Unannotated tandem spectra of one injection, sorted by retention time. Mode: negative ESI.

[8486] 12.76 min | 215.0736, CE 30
(91.0476 1); (93.0523 1); (106.8675 1); (142.9966 1); (143.9998 1); (147.0993 4); (149.1158 9); (154.9456 1); (159.0094 1); (182.8592 2); (215.0735 100)

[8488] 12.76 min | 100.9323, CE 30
(99.9246 47); (100.9324 100)

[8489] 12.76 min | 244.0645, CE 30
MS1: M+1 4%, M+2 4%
(100.9324 38); (115.9195 100); (158.9746 41); (166.0325 5); (184.0428 34); (185.9108 2); (217.9004 11)

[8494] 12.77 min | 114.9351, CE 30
(97.9303 4); (114.9350 100)

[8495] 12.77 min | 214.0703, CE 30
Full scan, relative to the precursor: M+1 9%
(92.0493 4); (136.0221 1); (138.0382 2); (142.9957 3); (146.0965 5); (148.1123 11); (150.1189 1); (158.0069 2); (214.0697 100)

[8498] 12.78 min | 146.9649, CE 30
(102.8568 73); (111.7421 100); (118.7821 85)

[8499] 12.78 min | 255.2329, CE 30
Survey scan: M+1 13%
(115.9194 1); (255.2329 100)

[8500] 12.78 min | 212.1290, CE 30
(92.0493 28); (136.0426 21); (141.0004 28); (146.0965 42); (148.1122 100); (156.0117 20)

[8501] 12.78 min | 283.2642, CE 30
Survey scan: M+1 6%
(94.9235 1); (118.9408 1); (158.9333 1); (178.8512 1); (200.9444 17); (283.2643 100)

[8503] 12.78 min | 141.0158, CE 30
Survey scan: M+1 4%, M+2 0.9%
(106.8525 85); (133.8970 100)

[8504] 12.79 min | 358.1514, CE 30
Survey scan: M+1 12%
(166.0323 10); (184.0430 100); (287.3025 6); (298.1307 62); (325.9342 11)

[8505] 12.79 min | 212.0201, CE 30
(92.0493 26); (136.0427 22); (141.0006 30); (146.0965 45); (148.1122 100); (156.0117 21)

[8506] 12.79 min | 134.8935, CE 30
(72.3216 1); (99.9245 2); (134.8936 100)

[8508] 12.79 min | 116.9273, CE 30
(99.9246 23); (116.9271 100)

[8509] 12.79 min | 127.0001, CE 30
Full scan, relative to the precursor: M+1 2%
(74.0911 99); (101.2186 100)

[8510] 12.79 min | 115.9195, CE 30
(89.0132 15); (92.8881 2); (99.9246 26); (115.9195 100)

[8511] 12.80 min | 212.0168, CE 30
(92.0493 29); (134.0271 6); (136.0426 23); (141.0005 29); (146.0965 47); (148.1122 100); (156.0115 24)

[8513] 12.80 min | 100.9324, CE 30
(99.9246 53); (100.9119 1); (100.9324 100); (100.9666 1)

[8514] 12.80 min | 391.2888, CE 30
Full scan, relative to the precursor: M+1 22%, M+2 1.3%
(70.0281 17); (83.0283 16); (217.8088 61); (241.0186 18); (331.2682 100)

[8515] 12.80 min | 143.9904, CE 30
(70.5947 98); (79.0437 100)

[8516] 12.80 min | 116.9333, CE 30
(99.9245 100)

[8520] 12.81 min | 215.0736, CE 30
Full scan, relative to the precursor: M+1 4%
(82.9100 1); (93.0525 2); (111.1039 1); (128.8841 1); (142.9960 1); (143.9988 1); (147.0992 5); (149.1158 12); (159.0101 1); (182.8584 2); (215.0734 100)

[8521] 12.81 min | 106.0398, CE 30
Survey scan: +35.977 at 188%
(77.0878 3); (106.0399 100)

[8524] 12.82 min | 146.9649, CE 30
(79.1697 98); (102.4621 100); (131.2909 92)

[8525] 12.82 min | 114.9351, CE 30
(97.9299 7); (114.9347 100)

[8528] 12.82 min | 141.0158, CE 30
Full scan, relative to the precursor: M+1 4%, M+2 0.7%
(74.7721 94); (78.0103 79); (80.5553 80); (81.3772 98); (88.9738 97); (124.2382 100)

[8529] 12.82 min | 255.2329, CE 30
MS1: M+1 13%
(215.6079 2); (255.2330 100)

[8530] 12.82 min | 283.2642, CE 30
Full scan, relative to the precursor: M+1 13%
(78.9580 1); (200.9442 10); (200.9777 1); (224.9060 1); (283.2643 100)

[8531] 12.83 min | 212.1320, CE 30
(92.0493 26); (134.0270 6); (136.0426 22); (141.0005 31); (146.0966 46); (148.1122 100); (156.0114 18)

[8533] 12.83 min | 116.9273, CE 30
(90.0083 1); (99.9246 22); (116.9272 100)

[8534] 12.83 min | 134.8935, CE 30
(99.9242 1); (134.8936 100)

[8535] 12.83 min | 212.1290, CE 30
(92.0493 30); (134.0268 6); (136.0427 20); (141.0004 31); (146.0965 46); (148.1122 100); (156.0112 22)

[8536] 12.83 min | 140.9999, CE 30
(86.6779 100); (110.9729 92)

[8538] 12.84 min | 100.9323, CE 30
(99.9246 59); (100.9323 100); (100.9664 1)

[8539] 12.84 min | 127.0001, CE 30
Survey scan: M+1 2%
(74.2640 100)

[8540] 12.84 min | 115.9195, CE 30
(89.0132 39); (99.9245 21); (115.9194 100)

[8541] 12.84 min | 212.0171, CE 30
(92.0494 28); (134.0271 5); (136.0427 25); (141.0004 32); (146.0965 43); (148.1122 100); (156.0116 21)

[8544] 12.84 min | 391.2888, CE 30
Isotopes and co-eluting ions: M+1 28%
(106.1349 45); (215.7522 41); (217.8011 98); (234.0514 47); (331.2694 100)

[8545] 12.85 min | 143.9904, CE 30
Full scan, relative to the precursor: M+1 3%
(73.0301 89); (110.0702 100)

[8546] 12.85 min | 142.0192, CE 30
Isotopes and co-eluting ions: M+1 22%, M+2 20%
(79.6881 77); (115.0289 100); (134.8636 80)

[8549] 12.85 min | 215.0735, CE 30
(89.0702 1); (93.0525 2); (142.9962 1); (143.9990 1); (147.0997 6); (149.1157 11); (150.8629 1); (159.0115 1); (182.8584 3); (215.0734 100)

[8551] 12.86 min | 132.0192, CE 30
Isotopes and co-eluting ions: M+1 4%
(77.0132 100); (91.0289 42); (104.0658 16); (116.0998 19); (126.1063 18); (132.0190 26)

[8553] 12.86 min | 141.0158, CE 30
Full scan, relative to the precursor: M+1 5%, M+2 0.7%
(80.8971 92); (114.0086 100)

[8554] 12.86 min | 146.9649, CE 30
(96.9632 100); (103.4414 86)

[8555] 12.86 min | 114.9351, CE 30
(76.7604 1); (78.6275 1); (91.6554 1); (97.9303 10); (114.9345 100)

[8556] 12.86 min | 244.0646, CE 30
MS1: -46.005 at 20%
(72.9871 2); (77.0518 2); (100.9324 40); (115.9195 100); (158.9747 40); (166.0315 3); (184.0427 32); (194.0849 2); (217.9008 9)

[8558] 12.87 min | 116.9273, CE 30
(90.0086 1); (99.9245 22); (116.9272 100)

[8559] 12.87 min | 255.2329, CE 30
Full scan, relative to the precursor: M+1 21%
(215.6192 2); (255.2329 100)

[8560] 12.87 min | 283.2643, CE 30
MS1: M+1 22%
(118.9413 1); (200.9441 9); (201.0247 1); (220.1879 1); (283.2643 100)

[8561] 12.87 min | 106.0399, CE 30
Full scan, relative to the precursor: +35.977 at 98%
(78.6595 2); (94.6404 3); (101.9640 3); (106.0399 100)

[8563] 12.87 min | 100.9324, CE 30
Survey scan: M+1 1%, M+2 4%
(83.1160 1); (100.9323 100)

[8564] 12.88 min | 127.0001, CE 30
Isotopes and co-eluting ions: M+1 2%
(74.7855 100); (105.8667 85)

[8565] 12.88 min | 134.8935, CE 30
(88.8642 1); (99.9244 1); (134.8935 100)

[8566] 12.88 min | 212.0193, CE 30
(92.0494 28); (134.0273 6); (136.0427 19); (141.0006 28); (146.0966 44); (148.1122 100); (156.0115 24)

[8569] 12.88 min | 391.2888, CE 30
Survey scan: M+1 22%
(84.7542 26); (142.0152 32); (219.4431 100); (219.5768 28); (331.2679 56); (340.6848 29)

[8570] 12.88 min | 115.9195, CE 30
(89.0132 29); (99.9248 11); (115.9196 100)

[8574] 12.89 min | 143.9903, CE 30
(79.6219 100)

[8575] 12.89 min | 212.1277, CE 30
(92.0494 29); (134.0270 6); (136.0427 25); (141.0004 31); (146.0965 45); (148.1122 100); (156.0116 22)

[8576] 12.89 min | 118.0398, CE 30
(91.0288 39); (100.9246 100); (118.0400 78)

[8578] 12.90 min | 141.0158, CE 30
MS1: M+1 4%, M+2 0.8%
(78.3883 86); (83.4924 97); (84.6210 90); (97.3673 100); (117.0379 94)

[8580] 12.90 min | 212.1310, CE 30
(92.0493 28); (134.0273 6); (136.0426 23); (141.0005 31); (146.0965 47); (148.1122 100); (156.0116 21)

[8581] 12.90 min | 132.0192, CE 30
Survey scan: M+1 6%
(77.0132 100); (87.4166 19); (91.0291 73)

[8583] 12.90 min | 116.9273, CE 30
(90.0084 1); (99.9246 23); (116.9272 100)

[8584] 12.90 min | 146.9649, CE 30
(80.3300 100); (89.2482 88); (113.0199 90); (113.1524 91)

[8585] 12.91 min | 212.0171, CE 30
(92.0493 28); (136.0428 21); (141.0004 29); (146.0964 46); (148.1122 100); (156.0116 22); (212.0137 7)

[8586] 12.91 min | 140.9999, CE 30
(70.8949 73); (79.4836 100)

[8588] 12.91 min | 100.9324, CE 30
(99.9246 77); (100.9324 100); (100.9665 2)

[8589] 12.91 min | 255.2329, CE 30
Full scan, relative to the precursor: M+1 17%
(215.6203 3); (255.2329 100)

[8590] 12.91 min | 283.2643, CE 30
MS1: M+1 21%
(71.9127 1); (94.9238 1); (200.9436 5); (201.0250 1); (283.2644 100)

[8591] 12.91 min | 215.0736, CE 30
(73.9940 1); (93.0525 1); (139.0413 1); (139.1617 1); (140.0001 1); (142.9958 1); (143.9997 1); (147.0991 5); (149.1158 11); (158.0069 1); (159.0087 1); (182.8587 2); (215.0734 100)

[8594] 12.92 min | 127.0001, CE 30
(79.0504 100); (83.1252 100); (87.6878 99)

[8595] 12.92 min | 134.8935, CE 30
(78.9464 1); (79.0038 1); (99.9246 3); (134.8936 100)

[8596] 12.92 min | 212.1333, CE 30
(92.0493 30); (136.0427 20); (141.0005 27); (146.0965 44); (148.1122 100); (156.0116 21)

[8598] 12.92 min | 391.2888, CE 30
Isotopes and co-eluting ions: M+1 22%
(82.6375 23); (96.2608 23); (116.3511 25); (121.9453 27); (219.4423 46); (302.5965 23); (331.2666 100); (372.7725 27)

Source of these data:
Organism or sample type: Homo sapiens
Acquired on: Thermo Q Exactive HF hybrid Orbitrap
Material: iPSC-derived cardiomyocytes
Treatment: fatty acid supplementation
Time: 12 days
Method: reversed phase C18, negative mode
Genotype: wild type
Mass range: lowmz
Dataset: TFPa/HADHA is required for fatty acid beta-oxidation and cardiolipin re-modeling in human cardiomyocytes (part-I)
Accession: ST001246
